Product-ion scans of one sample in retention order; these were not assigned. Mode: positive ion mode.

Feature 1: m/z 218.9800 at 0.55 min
190.989 [1.00]
200.973 [0.90]
162.994 [0.18]
134.999 [0.17]
172.978 [0.17]
84.960 [0.09]
172.943 [0.08]
116.988 [0.06]
182.962 [0.05]
153.010 [0.05]
190.954 [0.05]
154.932 [0.04]
144.983 [0.03]

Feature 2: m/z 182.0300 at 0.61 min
117.991 [1.00]
136.001 [0.74]
99.980 [0.13]
141.007 [0.12]
159.017 [0.09]
82.945 [0.03]
80.948 [0.03]

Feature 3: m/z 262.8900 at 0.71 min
164.921 [1.00]
142.939 [0.42]
216.901 [0.04]

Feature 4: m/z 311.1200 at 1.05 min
311.124 [1.00]
293.113 [0.51]
275.103 [0.15]
247.109 [0.10]
231.113 [0.09]
214.128 [0.06]
249.125 [0.05]
213.124 [0.05]
265.118 [0.05]
229.098 [0.04]
203.118 [0.04]
293.150 [0.04]
233.093 [0.04]
123.081 [0.03]
275.133 [0.02]
294.100 [0.02]
251.103 [0.01]
265.083 [0.01]
98.060 [0.01]
248.091 [0.01]
173.096 [0.01]
221.130 [0.01]
257.093 [0.01]
267.132 [0.01]
110.060 [0.01]
219.115 [0.01]
178.086 [0.01]
237.126 [0.01]
109.065 [0.01]
93.070 [0.01]
147.081 [0.01]
151.076 [0.01]

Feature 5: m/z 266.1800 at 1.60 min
248.092 [1.00]
220.097 [0.24]
248.129 [0.19]
202.086 [0.19]
138.128 [0.13]
220.132 [0.11]
248.162 [0.10]
174.092 [0.10]
164.143 [0.09]
204.102 [0.08]
206.117 [0.08]
188.070 [0.07]
160.075 [0.07]
230.118 [0.06]
189.078 [0.06]
178.086 [0.06]
230.081 [0.06]
180.101 [0.06]
208.133 [0.05]
176.107 [0.05]
162.091 [0.05]
182.117 [0.05]
249.126 [0.04]

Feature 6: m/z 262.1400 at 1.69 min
262.142 [1.00]
244.134 [0.03]
216.101 [0.02]
202.106 [0.01]
218.117 [0.01]
244.095 [0.01]
202.122 [0.01]
216.138 [0.01]
227.090 [0.01]
200.143 [0.01]
85.028 [0.01]

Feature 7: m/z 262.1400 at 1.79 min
244.135 [1.00]
216.103 [0.69]
202.107 [0.62]
192.102 [0.37]
216.139 [0.32]
218.118 [0.31]
202.124 [0.30]
198.128 [0.29]
188.107 [0.27]
244.097 [0.27]
146.096 [0.24]

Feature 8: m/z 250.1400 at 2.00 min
250.143 [1.00]
232.097 [0.05]
232.133 [0.04]
190.123 [0.02]
204.102 [0.02]
204.138 [0.02]
206.118 [0.02]
176.107 [0.02]
190.085 [0.01]
214.121 [0.01]
233.135 [0.01]
222.113 [0.01]
160.111 [0.01]
232.169 [0.01]
205.097 [0.01]
162.091 [0.01]
164.106 [0.01]
188.142 [0.01]
186.127 [0.01]
98.060 [0.01]
186.090 [0.01]

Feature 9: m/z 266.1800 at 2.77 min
266.176 [1.00]
248.129 [0.30]
230.102 [0.04]
202.123 [0.04]
248.089 [0.04]
178.086 [0.03]
220.097 [0.02]
220.133 [0.02]
202.087 [0.02]
249.124 [0.02]
192.102 [0.01]
221.130 [0.01]
248.164 [0.01]
174.091 [0.01]
230.123 [0.01]
160.075 [0.01]
176.107 [0.01]
206.117 [0.01]
230.082 [0.01]
180.138 [0.01]
204.103 [0.01]
180.101 [0.01]
174.129 [0.01]
249.090 [0.01]
206.155 [0.01]
248.058 [0.01]
166.124 [0.01]
204.121 [0.01]
206.082 [0.01]
238.108 [0.01]
222.113 [0.01]
164.108 [0.01]
136.113 [0.01]

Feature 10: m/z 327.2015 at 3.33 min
327.202 [1.00]
89.060 [0.53]
310.128 [0.49]
309.142 [0.48]
263.090 [0.44]
217.086 [0.40]
189.091 [0.38]
84.081 [0.34]
245.117 [0.33]
291.125 [0.31]
292.119 [0.30]
130.087 [0.30]
245.080 [0.30]
309.098 [0.30]
133.086 [0.29]
264.124 [0.29]
191.106 [0.28]
203.107 [0.28]
161.096 [0.28]
173.096 [0.28]
281.100 [0.28]
177.091 [0.27]
235.095 [0.26]
145.102 [0.24]
217.121 [0.24]
175.076 [0.23]
291.084 [0.22]
203.071 [0.22]
109.065 [0.21]
263.127 [0.21]
175.112 [0.21]
95.049 [0.20]
131.086 [0.20]
91.054 [0.20]
163.076 [0.20]
201.091 [0.19]

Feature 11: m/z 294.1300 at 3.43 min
258.112 [1.00]
294.134 [1.00]
276.143 [0.71]
276.121 [0.39]
230.118 [0.37]
276.086 [0.15]
216.102 [0.14]
232.097 [0.12]
204.102 [0.08]
230.138 [0.08]
262.106 [0.07]
188.106 [0.07]
248.148 [0.07]
276.196 [0.06]
202.122 [0.06]
258.078 [0.06]
124.075 [0.06]
248.125 [0.06]
234.110 [0.05]
234.133 [0.05]
202.086 [0.05]
277.124 [0.04]
234.184 [0.04]
203.093 [0.04]
248.091 [0.04]
204.065 [0.03]
230.081 [0.03]
203.058 [0.03]
261.120 [0.03]
174.092 [0.03]
235.116 [0.03]
232.134 [0.02]
81.070 [0.02]
105.070 [0.02]
209.105 [0.02]
221.105 [0.02]

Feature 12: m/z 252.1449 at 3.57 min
252.144 [1.00]
169.035 [0.38]
234.112 [0.11]
151.024 [0.10]
234.077 [0.06]
206.118 [0.06]
190.086 [0.05]
171.014 [0.03]
145.101 [0.03]
234.148 [0.03]
206.080 [0.03]
234.185 [0.02]
188.106 [0.02]
216.102 [0.02]
98.096 [0.02]
208.132 [0.02]
193.133 [0.01]
235.155 [0.01]
84.081 [0.01]
192.102 [0.01]
191.106 [0.01]
164.107 [0.01]
224.127 [0.01]
190.159 [0.01]
190.123 [0.01]
220.096 [0.01]
206.154 [0.01]
140.070 [0.01]
188.070 [0.01]
136.075 [0.01]
105.070 [0.01]
135.081 [0.01]

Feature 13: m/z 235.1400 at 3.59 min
203.118 [1.00]
217.134 [0.36]
175.124 [0.05]
146.084 [0.04]
188.095 [0.04]
202.111 [0.03]
189.091 [0.02]

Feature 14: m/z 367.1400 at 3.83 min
367.145 [1.00]
349.132 [0.98]
303.124 [0.80]
331.120 [0.73]
257.118 [0.67]
285.113 [0.59]
215.107 [0.54]
187.112 [0.47]
201.091 [0.45]
321.138 [0.45]
229.122 [0.44]
275.129 [0.43]
173.096 [0.39]
243.102 [0.39]
157.101 [0.39]
203.107 [0.35]
159.081 [0.35]
161.096 [0.34]
171.118 [0.34]
239.108 [0.34]
285.149 [0.34]
259.133 [0.34]
241.123 [0.33]
211.112 [0.33]
109.065 [0.32]
213.092 [0.31]
349.174 [0.31]
189.091 [0.30]
261.111 [0.29]
199.112 [0.29]
350.122 [0.28]
213.127 [0.28]
267.101 [0.28]
313.108 [0.28]
131.086 [0.28]
231.101 [0.28]

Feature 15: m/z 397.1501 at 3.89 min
379.143 [1.00]
315.123 [0.88]
333.134 [0.87]
361.131 [0.82]
397.153 [0.67]
287.128 [0.66]
269.118 [0.54]
227.107 [0.53]
273.113 [0.48]
343.118 [0.45]
297.113 [0.44]
241.122 [0.42]
245.117 [0.40]
380.134 [0.39]
173.097 [0.39]
215.108 [0.38]
203.106 [0.36]
231.102 [0.36]
333.097 [0.35]
351.147 [0.34]
159.081 [0.34]
171.117 [0.34]
229.087 [0.34]
271.134 [0.33]
201.092 [0.33]
362.125 [0.33]
343.149 [0.32]
211.112 [0.32]
157.102 [0.31]
213.092 [0.31]
145.102 [0.31]
109.065 [0.31]
187.112 [0.30]
257.117 [0.30]
301.108 [0.30]
161.096 [0.29]

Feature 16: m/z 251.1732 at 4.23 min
251.176 [1.00]
233.115 [0.20]
145.102 [0.20]
205.087 [0.19]
159.117 [0.17]
205.123 [0.17]
187.112 [0.17]
233.080 [0.17]
177.091 [0.16]
233.045 [0.15]
191.107 [0.15]
187.076 [0.15]
159.081 [0.14]
131.086 [0.14]
105.070 [0.12]
233.168 [0.12]
107.086 [0.12]
161.096 [0.11]
133.101 [0.11]
135.081 [0.11]
93.070 [0.10]
119.086 [0.10]
81.070 [0.10]
173.096 [0.10]
163.113 [0.10]
149.096 [0.10]
205.105 [0.10]
147.081 [0.09]
163.076 [0.09]
121.065 [0.09]
121.101 [0.09]
145.065 [0.09]
117.070 [0.08]
123.080 [0.08]
206.119 [0.08]
99.081 [0.08]

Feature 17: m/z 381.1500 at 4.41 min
363.148 [1.00]
317.139 [0.98]
381.155 [0.97]
345.134 [0.86]
299.128 [0.79]
271.133 [0.68]
229.123 [0.48]
215.107 [0.43]
211.112 [0.43]
243.138 [0.42]
335.151 [0.42]
257.118 [0.42]
289.144 [0.42]
173.096 [0.42]
253.123 [0.41]
187.112 [0.41]
281.117 [0.39]
157.102 [0.37]
327.123 [0.36]
243.102 [0.35]
275.127 [0.35]
345.171 [0.34]
299.163 [0.34]
227.107 [0.34]
255.139 [0.34]
199.112 [0.33]
317.103 [0.33]
171.117 [0.33]
203.108 [0.32]
303.124 [0.31]
201.091 [0.29]
213.128 [0.28]
231.102 [0.28]
145.101 [0.28]
327.160 [0.28]
363.106 [0.27]

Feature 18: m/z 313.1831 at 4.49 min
313.188 [1.00]
249.112 [0.79]
203.107 [0.67]
295.118 [0.64]
231.102 [0.64]
277.107 [0.60]
145.101 [0.54]
267.121 [0.54]
95.049 [0.52]
161.096 [0.50]
119.086 [0.49]
107.086 [0.47]
207.102 [0.46]
159.117 [0.44]
131.086 [0.43]
205.123 [0.42]
175.112 [0.42]
133.101 [0.42]
105.070 [0.41]
147.081 [0.41]
163.112 [0.41]
221.117 [0.41]
135.081 [0.39]
189.091 [0.38]
149.096 [0.36]
91.054 [0.36]
123.081 [0.35]
277.144 [0.34]
121.065 [0.34]
191.107 [0.33]
235.097 [0.33]
175.076 [0.32]
121.101 [0.32]
93.070 [0.32]
187.112 [0.32]
95.086 [0.31]

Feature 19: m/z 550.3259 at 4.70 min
147.047 [1.00]
95.016 [0.50]
191.073 [0.25]
145.068 [0.20]
77.006 [0.19]
189.094 [0.11]
235.099 [0.10]
165.058 [0.07]
121.032 [0.06]
180.139 [0.05]
337.171 [0.02]
89.060 [0.02]
151.076 [0.02]
123.081 [0.02]
497.280 [0.02]

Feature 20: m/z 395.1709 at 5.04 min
377.162 [1.00]
331.154 [0.94]
313.143 [0.85]
359.149 [0.85]
285.149 [0.69]
243.138 [0.53]
341.139 [0.49]
271.133 [0.49]
257.118 [0.49]
267.138 [0.47]
331.118 [0.46]
317.139 [0.45]
211.113 [0.43]
157.101 [0.43]
199.112 [0.43]
171.117 [0.42]
123.081 [0.41]
145.101 [0.41]
377.123 [0.40]
225.128 [0.39]
299.128 [0.39]
349.168 [0.38]
187.112 [0.38]
109.065 [0.38]
253.123 [0.37]
215.107 [0.37]
303.159 [0.37]
257.154 [0.36]
173.096 [0.36]
119.085 [0.36]
289.144 [0.35]
161.096 [0.35]
229.122 [0.34]
189.091 [0.34]
95.086 [0.34]
93.070 [0.34]

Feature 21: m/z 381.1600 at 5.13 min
363.145 [1.00]
317.139 [0.91]
299.128 [0.77]
345.134 [0.71]
271.133 [0.57]
345.170 [0.55]
257.118 [0.51]
335.148 [0.49]
299.164 [0.49]
363.183 [0.46]
243.138 [0.45]
229.123 [0.44]
157.101 [0.39]
173.097 [0.38]
211.113 [0.37]
289.144 [0.37]
317.175 [0.37]
275.128 [0.36]
253.123 [0.35]
346.172 [0.34]
327.160 [0.34]
215.107 [0.34]
201.128 [0.33]
109.065 [0.33]
273.149 [0.33]
171.117 [0.33]
303.123 [0.32]
119.086 [0.32]
105.070 [0.32]
131.086 [0.32]
255.138 [0.32]
257.154 [0.32]
225.128 [0.31]
187.112 [0.31]
201.092 [0.31]
327.123 [0.30]

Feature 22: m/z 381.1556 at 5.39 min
381.153 [1.00]
317.139 [0.95]
363.145 [0.84]
345.170 [0.74]
271.133 [0.73]
299.128 [0.64]
363.182 [0.61]
345.133 [0.60]
327.160 [0.58]
299.165 [0.57]
229.123 [0.55]
289.144 [0.55]
243.138 [0.51]
317.176 [0.51]
335.150 [0.51]
187.112 [0.44]
215.108 [0.44]
157.101 [0.43]
257.117 [0.40]
145.101 [0.38]
171.117 [0.37]
199.112 [0.35]
257.154 [0.35]
225.128 [0.35]
133.101 [0.35]
285.149 [0.34]
161.096 [0.34]
253.123 [0.33]
255.139 [0.33]
109.065 [0.32]
123.080 [0.32]
175.112 [0.32]
201.128 [0.31]
213.128 [0.31]
271.169 [0.31]
159.117 [0.31]

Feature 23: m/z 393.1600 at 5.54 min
375.145 [1.00]
329.139 [0.92]
375.184 [0.91]
329.175 [0.72]
357.172 [0.68]
301.144 [0.62]
311.165 [0.62]
255.138 [0.58]
347.150 [0.57]
311.128 [0.57]
89.060 [0.55]
145.101 [0.53]
357.131 [0.53]
283.137 [0.50]
339.160 [0.48]
283.170 [0.46]
161.097 [0.43]
107.086 [0.42]
347.188 [0.42]
183.117 [0.39]
199.112 [0.39]
269.120 [0.39]
215.107 [0.38]
133.086 [0.38]
269.152 [0.36]
227.107 [0.36]
133.101 [0.36]
109.065 [0.36]
159.117 [0.36]
105.070 [0.35]
185.133 [0.35]
257.154 [0.35]
285.150 [0.35]
95.049 [0.35]
241.123 [0.35]
93.070 [0.34]

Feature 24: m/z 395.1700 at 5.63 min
331.154 [1.00]
377.160 [0.99]
313.143 [0.88]
359.150 [0.76]
285.149 [0.61]
271.133 [0.56]
377.203 [0.46]
349.166 [0.44]
109.065 [0.42]
133.102 [0.40]
269.155 [0.39]
119.086 [0.38]
173.097 [0.38]
341.139 [0.38]
157.102 [0.38]
267.138 [0.37]
171.117 [0.37]
243.139 [0.37]
225.128 [0.36]
187.112 [0.36]
257.154 [0.36]
105.070 [0.36]
161.096 [0.36]
145.101 [0.35]
257.118 [0.35]
215.107 [0.34]
151.076 [0.34]
123.081 [0.34]
303.160 [0.33]
135.081 [0.33]
253.124 [0.33]
95.049 [0.33]
159.081 [0.32]
97.065 [0.32]
317.139 [0.32]
295.133 [0.31]

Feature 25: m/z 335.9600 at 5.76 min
290.902 [1.00]
335.960 [0.92]
275.878 [0.30]
211.984 [0.30]
319.155 [0.13]
318.173 [0.11]
301.144 [0.08]
318.138 [0.06]
290.146 [0.05]
255.138 [0.04]
196.960 [0.04]
300.163 [0.04]
273.149 [0.03]
272.135 [0.03]
213.128 [0.03]
262.147 [0.03]
318.209 [0.03]
283.133 [0.03]
319.119 [0.03]
272.168 [0.03]
171.117 [0.03]
290.176 [0.02]
105.070 [0.02]
301.107 [0.02]
230.122 [0.02]
300.198 [0.02]
107.086 [0.02]
119.086 [0.02]
83.049 [0.02]
121.065 [0.02]
135.081 [0.02]
81.070 [0.02]
157.101 [0.02]
95.086 [0.02]
300.129 [0.02]
133.101 [0.02]

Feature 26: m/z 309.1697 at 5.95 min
309.167 [1.00]
97.065 [0.99]
291.159 [0.57]
273.149 [0.46]
291.123 [0.46]
245.154 [0.40]
245.117 [0.34]
263.127 [0.34]
157.101 [0.33]
145.101 [0.30]
107.086 [0.30]
217.123 [0.30]
133.101 [0.29]
173.133 [0.28]
203.107 [0.28]
147.117 [0.28]
119.086 [0.27]
93.070 [0.27]
109.065 [0.26]
123.081 [0.25]
171.117 [0.25]
105.070 [0.25]
121.101 [0.25]
131.086 [0.25]
159.117 [0.24]
231.139 [0.24]
91.054 [0.24]
95.086 [0.24]
199.112 [0.23]
175.112 [0.22]
189.128 [0.22]
147.080 [0.22]
149.096 [0.22]
161.096 [0.22]
259.134 [0.21]
273.113 [0.21]

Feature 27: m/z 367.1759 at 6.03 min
349.166 [1.00]
331.155 [0.94]
285.149 [0.83]
303.160 [0.78]
257.154 [0.61]
243.139 [0.55]
350.167 [0.46]
107.086 [0.44]
159.117 [0.43]
313.144 [0.42]
109.065 [0.41]
332.158 [0.40]
321.171 [0.39]
119.086 [0.39]
201.128 [0.39]
229.123 [0.37]
157.101 [0.36]
217.122 [0.35]
173.096 [0.35]
261.149 [0.35]
271.133 [0.34]
187.112 [0.34]
95.049 [0.34]
95.086 [0.32]
239.144 [0.32]
173.133 [0.32]
97.065 [0.32]
123.081 [0.32]
135.080 [0.32]
81.070 [0.32]
289.144 [0.31]
93.070 [0.31]
133.102 [0.30]
267.139 [0.30]
199.113 [0.30]
161.096 [0.30]

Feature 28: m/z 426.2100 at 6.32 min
408.231 [1.00]
215.128 [0.25]
391.176 [0.16]
345.170 [0.12]
373.165 [0.11]
409.191 [0.08]
327.159 [0.07]
299.165 [0.05]
363.181 [0.05]
87.044 [0.05]
99.044 [0.05]
119.086 [0.04]
107.086 [0.04]
133.101 [0.04]
91.054 [0.03]
317.175 [0.03]
145.101 [0.03]
105.070 [0.03]
157.102 [0.03]
95.086 [0.03]
257.155 [0.03]
93.070 [0.03]
331.155 [0.03]
345.133 [0.03]
173.133 [0.03]
391.136 [0.03]
281.154 [0.03]
131.086 [0.03]
373.203 [0.03]
391.217 [0.03]
409.145 [0.03]
154.086 [0.03]
81.070 [0.03]
363.142 [0.03]
159.117 [0.03]
171.117 [0.03]

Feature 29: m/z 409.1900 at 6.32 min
327.159 [1.00]
345.170 [0.98]
133.101 [0.90]
107.086 [0.78]
391.171 [0.74]
373.161 [0.74]
93.070 [0.71]
95.086 [0.61]
391.213 [0.61]
299.164 [0.57]
109.065 [0.56]
157.102 [0.55]
119.086 [0.55]
97.065 [0.53]
253.123 [0.52]
171.116 [0.52]
363.180 [0.51]
135.080 [0.51]
159.117 [0.50]
281.154 [0.50]
121.102 [0.50]
145.101 [0.49]
163.076 [0.48]
173.097 [0.48]
374.165 [0.48]
199.112 [0.47]
81.070 [0.47]
123.081 [0.46]
99.044 [0.44]
215.128 [0.44]
183.117 [0.44]
331.153 [0.43]
313.142 [0.43]
327.196 [0.43]
149.096 [0.42]
151.076 [0.42]

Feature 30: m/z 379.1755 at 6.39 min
379.173 [1.00]
361.165 [0.76]
269.154 [0.55]
315.159 [0.55]
343.154 [0.39]
297.149 [0.39]
333.170 [0.34]
287.164 [0.32]
251.143 [0.23]
223.148 [0.23]
255.138 [0.22]
145.102 [0.20]
159.117 [0.20]
131.086 [0.20]
157.101 [0.19]
119.086 [0.18]
185.133 [0.18]
109.065 [0.17]
135.081 [0.16]
95.086 [0.16]
143.086 [0.16]
149.097 [0.16]
271.170 [0.16]
213.128 [0.16]
171.117 [0.15]
227.144 [0.15]
107.086 [0.15]
187.112 [0.15]
241.123 [0.15]
273.149 [0.15]
241.159 [0.15]
105.070 [0.15]
301.144 [0.15]
215.108 [0.14]
343.192 [0.14]
362.167 [0.14]

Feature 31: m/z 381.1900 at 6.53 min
317.175 [1.00]
363.181 [0.92]
345.170 [0.91]
381.186 [0.69]
299.163 [0.67]
300.153 [0.55]
271.169 [0.51]
107.086 [0.45]
171.117 [0.44]
145.101 [0.42]
133.101 [0.41]
255.176 [0.40]
123.081 [0.40]
327.159 [0.38]
217.123 [0.38]
215.107 [0.36]
253.159 [0.35]
109.102 [0.35]
173.096 [0.35]
95.086 [0.34]
109.065 [0.33]
346.173 [0.33]
281.155 [0.33]
161.096 [0.32]
119.086 [0.32]
83.049 [0.32]
149.096 [0.31]
317.139 [0.31]
121.101 [0.31]
364.184 [0.30]
95.049 [0.29]
335.187 [0.29]
147.081 [0.29]
105.070 [0.28]
187.112 [0.28]
135.080 [0.27]

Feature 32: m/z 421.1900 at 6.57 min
403.168 [1.00]
357.167 [0.76]
107.086 [0.59]
403.211 [0.55]
385.160 [0.54]
119.086 [0.50]
109.065 [0.50]
145.102 [0.49]
339.156 [0.46]
135.080 [0.45]
311.161 [0.42]
187.112 [0.40]
177.090 [0.39]
133.101 [0.39]
215.106 [0.38]
171.116 [0.37]
109.101 [0.36]
123.080 [0.35]
367.152 [0.35]
131.085 [0.35]
339.194 [0.35]
269.153 [0.35]
95.049 [0.35]
105.070 [0.34]
227.106 [0.33]
161.095 [0.33]
81.070 [0.33]
83.049 [0.32]
121.064 [0.32]
149.095 [0.32]
147.080 [0.31]
163.111 [0.31]
329.173 [0.31]
147.116 [0.31]
159.116 [0.31]
175.111 [0.31]

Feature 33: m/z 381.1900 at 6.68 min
363.181 [1.00]
381.188 [0.98]
317.175 [0.92]
299.164 [0.82]
345.170 [0.80]
121.101 [0.54]
187.112 [0.53]
303.159 [0.50]
165.091 [0.50]
133.101 [0.49]
171.117 [0.47]
335.186 [0.46]
364.184 [0.46]
119.086 [0.45]
271.170 [0.44]
107.086 [0.44]
217.123 [0.43]
346.172 [0.42]
159.117 [0.40]
327.160 [0.38]
109.065 [0.38]
281.153 [0.37]
95.086 [0.37]
257.154 [0.36]
145.101 [0.36]
105.070 [0.35]
191.107 [0.35]
215.108 [0.33]
135.081 [0.33]
161.096 [0.33]
149.097 [0.32]
201.128 [0.31]
175.112 [0.31]
173.097 [0.30]
189.128 [0.30]
157.101 [0.30]

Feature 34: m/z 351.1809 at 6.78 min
351.178 [1.00]
333.170 [0.83]
287.164 [0.64]
315.159 [0.60]
121.101 [0.48]
133.101 [0.42]
159.117 [0.41]
145.101 [0.40]
333.207 [0.37]
109.065 [0.37]
171.118 [0.36]
269.154 [0.35]
259.169 [0.33]
157.102 [0.33]
173.096 [0.33]
245.155 [0.32]
107.086 [0.32]
95.086 [0.31]
305.175 [0.31]
203.106 [0.31]
315.196 [0.30]
161.097 [0.30]
93.070 [0.30]
131.086 [0.29]
119.086 [0.29]
105.070 [0.29]
273.148 [0.28]
109.101 [0.28]
217.123 [0.28]
187.112 [0.27]
81.070 [0.26]
123.081 [0.25]
189.128 [0.25]
227.143 [0.24]
199.149 [0.24]
135.081 [0.24]

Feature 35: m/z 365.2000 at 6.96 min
365.195 [1.00]
347.186 [0.49]
329.175 [0.42]
301.180 [0.38]
283.169 [0.31]
347.148 [0.30]
107.086 [0.28]
119.086 [0.26]
157.101 [0.25]
133.101 [0.24]
171.117 [0.23]
159.117 [0.21]
301.144 [0.20]
311.164 [0.20]
95.086 [0.20]
173.133 [0.20]
145.101 [0.19]
93.070 [0.19]
121.102 [0.19]
241.159 [0.18]
203.107 [0.18]
173.096 [0.18]
213.128 [0.18]
109.065 [0.18]
81.070 [0.18]
348.188 [0.18]
95.049 [0.18]
287.164 [0.18]
187.112 [0.18]
319.191 [0.17]
105.070 [0.17]
123.081 [0.17]
319.154 [0.17]
135.081 [0.17]
185.133 [0.17]
175.112 [0.16]

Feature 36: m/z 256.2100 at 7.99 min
224.165 [1.00]
256.207 [0.64]
206.154 [0.40]
164.107 [0.10]
178.123 [0.02]

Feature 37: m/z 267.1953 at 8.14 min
267.194 [1.00]
249.185 [0.88]
231.175 [0.44]
189.164 [0.41]
147.117 [0.34]
163.148 [0.30]
133.101 [0.30]
203.180 [0.30]
213.164 [0.25]
95.086 [0.20]
107.086 [0.20]
207.175 [0.19]
221.190 [0.19]
121.101 [0.19]
161.133 [0.19]
177.164 [0.18]
173.133 [0.17]
119.086 [0.16]
109.101 [0.13]
165.128 [0.11]
81.070 [0.10]
135.117 [0.09]
149.133 [0.08]
93.070 [0.07]
191.143 [0.07]
175.112 [0.07]
189.128 [0.07]
111.080 [0.07]
123.117 [0.07]
171.117 [0.05]
83.086 [0.05]
145.101 [0.05]
105.070 [0.05]
147.081 [0.05]
249.149 [0.05]
157.101 [0.05]

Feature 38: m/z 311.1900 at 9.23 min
209.118 [1.00]
237.112 [0.73]
255.123 [0.13]
153.055 [0.09]
293.175 [0.06]
191.107 [0.06]
111.044 [0.05]
181.050 [0.04]
181.123 [0.03]

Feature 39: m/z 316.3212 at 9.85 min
106.086 [1.00]
88.076 [0.50]
85.101 [0.08]
298.310 [0.05]

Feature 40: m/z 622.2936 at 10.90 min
299.062 [1.00]
298.346 [0.16]
147.047 [0.11]
281.051 [0.11]
89.060 [0.09]
95.016 [0.08]
299.351 [0.07]
145.068 [0.05]
93.070 [0.04]
323.099 [0.04]
283.031 [0.03]
325.079 [0.02]
81.070 [0.02]
133.101 [0.02]
101.060 [0.02]
95.086 [0.02]
191.073 [0.02]
107.086 [0.02]
324.244 [0.02]

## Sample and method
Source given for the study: environmental samples
Instrument: Q Exactive
Sample: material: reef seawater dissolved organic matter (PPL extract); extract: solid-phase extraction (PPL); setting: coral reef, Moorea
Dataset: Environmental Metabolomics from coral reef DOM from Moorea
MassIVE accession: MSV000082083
